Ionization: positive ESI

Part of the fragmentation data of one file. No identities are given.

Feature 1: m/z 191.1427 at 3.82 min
191.1427, 100

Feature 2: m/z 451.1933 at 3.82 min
266.1006, 10 | 270.0954, 35 | 273.0903, 89 | 281.0760, 24 | 309.1018, 26 | 312.0975, 17 | 440.2492, 53 | 441.2503, 13 | 451.1933, 100

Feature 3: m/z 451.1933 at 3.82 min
451.1935, 100

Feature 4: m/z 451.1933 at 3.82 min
92.0272, 35 | 451.1922, 100

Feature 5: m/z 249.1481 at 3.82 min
249.1477, 100

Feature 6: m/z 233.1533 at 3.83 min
233.1533, 100

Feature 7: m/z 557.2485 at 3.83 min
231.0631, 4 | 285.1842, 8 | 303.1949, 11 | 304.1978, 3 | 311.0978, 22 | 312.0964, 3 | 331.1898, 100 | 332.1928, 23 | 333.1945, 2 | 353.1584, 3 | 375.1420, 5 | 412.1236, 6 | 473.1106, 5 | 557.2485, 36

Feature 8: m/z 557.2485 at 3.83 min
347.1605, 6 | 529.2549, 12 | 557.2480, 100

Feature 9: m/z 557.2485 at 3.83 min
529.2531, 16 | 557.2478, 100

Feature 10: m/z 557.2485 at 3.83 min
557.2485, 100

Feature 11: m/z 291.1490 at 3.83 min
291.1490, 100

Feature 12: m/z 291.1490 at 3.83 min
248.1310, 4 | 276.1254, 11 | 291.1491, 100

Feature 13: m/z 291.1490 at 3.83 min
92.0255, 5 | 276.1264, 9 | 291.1497, 100

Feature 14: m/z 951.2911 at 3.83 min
291.1490, 100 | 292.1521, 23 | 534.1299, 28 | 535.1302, 9 | 555.1706, 14 | 573.1358, 17 | 574.1380, 6 | 577.1321, 24 | 578.1340, 9 | 597.2612, 13 | 873.3264, 29 | 874.3289, 13 | 951.2911, 77

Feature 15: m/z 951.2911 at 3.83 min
92.0249, 100 | 92.0312, 74 | 315.0851, 72

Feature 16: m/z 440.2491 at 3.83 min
69.0703, 100 | 133.0495, 83

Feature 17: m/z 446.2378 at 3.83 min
309.1018, 22 | 312.0975, 15 | 446.2378, 100

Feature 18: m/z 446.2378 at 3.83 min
92.0295, 11 | 107.0493, 100 | 249.1481, 47

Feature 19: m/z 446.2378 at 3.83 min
92.0265, 12 | 107.0490, 100 | 147.0801, 8 | 249.1479, 33

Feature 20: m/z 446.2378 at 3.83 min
92.0276, 37 | 107.0489, 100 | 249.1476, 42

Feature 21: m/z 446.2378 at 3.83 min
107.0494, 100 | 249.1494, 53

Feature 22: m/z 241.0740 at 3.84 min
193.0857, 43 | 241.0740, 100

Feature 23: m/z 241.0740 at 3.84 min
56.9654, 2 | 84.9600, 85 | 102.9701, 13 | 120.9807, 4 | 134.9786, 2 | 152.9890, 2 | 162.9733, 23 | 180.9838, 100 | 198.9943, 17 | 203.9998, 5

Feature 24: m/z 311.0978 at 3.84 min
280.0251, 4 | 287.0544, 100 | 288.0576, 17 | 289.0597, 2 | 308.0469, 4 | 311.0978, 3

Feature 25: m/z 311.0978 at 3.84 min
79.0216, 100 | 134.9779, 68 | 149.0959, 31 | 152.9892, 55 | 212.9916, 75 | 233.0838, 29 | 242.0894, 100 | 263.0866, 91 | 272.0906, 50

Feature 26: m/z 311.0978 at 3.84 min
79.0215, 100 | 149.0959, 86 | 152.9891, 75 | 212.9923, 64 | 242.0891, 83 | 263.0856, 76 | 272.0903, 46

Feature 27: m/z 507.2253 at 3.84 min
107.0491, 100 | 249.1483, 49

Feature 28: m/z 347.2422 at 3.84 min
190.0493, 8 | 287.1667, 41 | 342.1035, 7 | 347.2423, 100

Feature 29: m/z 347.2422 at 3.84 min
121.1011, 100

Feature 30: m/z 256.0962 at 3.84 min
256.0963, 100

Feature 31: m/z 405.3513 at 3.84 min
405.3513, 100

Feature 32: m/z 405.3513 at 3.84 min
92.0260, 100 | 405.3515, 63

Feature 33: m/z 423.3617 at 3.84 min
92.0255, 100 | 423.3619, 82

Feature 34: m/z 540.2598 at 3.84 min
540.2595, 100

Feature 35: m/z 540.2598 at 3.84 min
279.0377, 93 | 321.0482, 100

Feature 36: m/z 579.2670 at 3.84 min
381.0693, 92 | 399.0798, 100 | 441.0907, 95 | 501.2534, 86

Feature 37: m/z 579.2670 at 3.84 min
279.0376, 100 | 321.0496, 79

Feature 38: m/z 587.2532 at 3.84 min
325.1126, 7 | 403.1265, 5 | 421.1373, 7 | 423.3618, 100 | 424.3648, 33 | 425.3683, 6 | 459.3828, 4 | 519.3864, 16 | 520.3891, 5 | 542.2806, 7 | 548.2462, 8 | 560.7733, 25 | 561.7743, 7 | 569.7600, 3 | 579.2670, 78 | 580.2685, 22 | 581.2664, 4 | 587.2532, 16

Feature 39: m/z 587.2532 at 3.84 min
277.0003, 100

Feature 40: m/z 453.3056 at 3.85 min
453.3056, 100

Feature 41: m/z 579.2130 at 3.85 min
263.1539, 31 | 264.1578, 7 | 299.2118, 37 | 300.2145, 7 | 579.2130, 100

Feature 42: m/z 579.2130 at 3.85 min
373.1165, 27 | 427.1636, 100 | 579.2106, 58

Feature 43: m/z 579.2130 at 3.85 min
373.1184, 40 | 427.1657, 100 | 579.2135, 57

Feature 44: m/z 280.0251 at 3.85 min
241.0175, 50 | 243.0375, 29 | 249.0754, 24 | 262.0329, 15 | 280.0251, 100

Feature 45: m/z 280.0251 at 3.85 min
63.9983, 5 | 79.0215, 100

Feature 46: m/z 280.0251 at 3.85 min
79.0215, 100 | 92.0265, 17

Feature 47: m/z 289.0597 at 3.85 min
280.0251, 4 | 287.0544, 100 | 289.0597, 2

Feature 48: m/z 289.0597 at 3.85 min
79.0214, 11 | 289.0597, 100

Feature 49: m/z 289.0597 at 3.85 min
79.0215, 11 | 92.0273, 10 | 289.0598, 100

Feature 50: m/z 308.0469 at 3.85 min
280.0251, 4 | 287.0544, 100 | 288.0576, 17 | 289.0597, 2 | 308.0469, 4

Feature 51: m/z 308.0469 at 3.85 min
79.0215, 100 | 92.0277, 62 | 105.0335, 71 | 229.0011, 29

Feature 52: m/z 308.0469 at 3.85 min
79.0215, 100 | 92.0292, 25 | 105.0333, 60

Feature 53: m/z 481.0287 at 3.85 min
280.0251, 4 | 287.0544, 100 | 288.0576, 17 | 289.0597, 2 | 308.0469, 4 | 311.0978, 3 | 481.0288, 3

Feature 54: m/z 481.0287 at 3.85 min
361.0216, 100 | 379.0318, 30 | 403.0137, 23 | 421.0290, 41

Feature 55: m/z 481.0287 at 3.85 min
92.0284, 89 | 361.0212, 100 | 421.0241, 62

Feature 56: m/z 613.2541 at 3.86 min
613.2548, 100

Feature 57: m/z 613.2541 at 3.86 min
92.0270, 29 | 613.2527, 100

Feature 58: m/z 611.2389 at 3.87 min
306.1227, 15 | 406.1759, 39 | 407.1789, 8 | 465.0815, 33 | 466.0859, 11 | 611.2388, 100

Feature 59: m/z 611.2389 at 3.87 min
152.1067, 96 | 293.1644, 56 | 459.1276, 36 | 611.2366, 100

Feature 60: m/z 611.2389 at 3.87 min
92.0299, 40 | 152.1069, 51 | 611.2399, 100
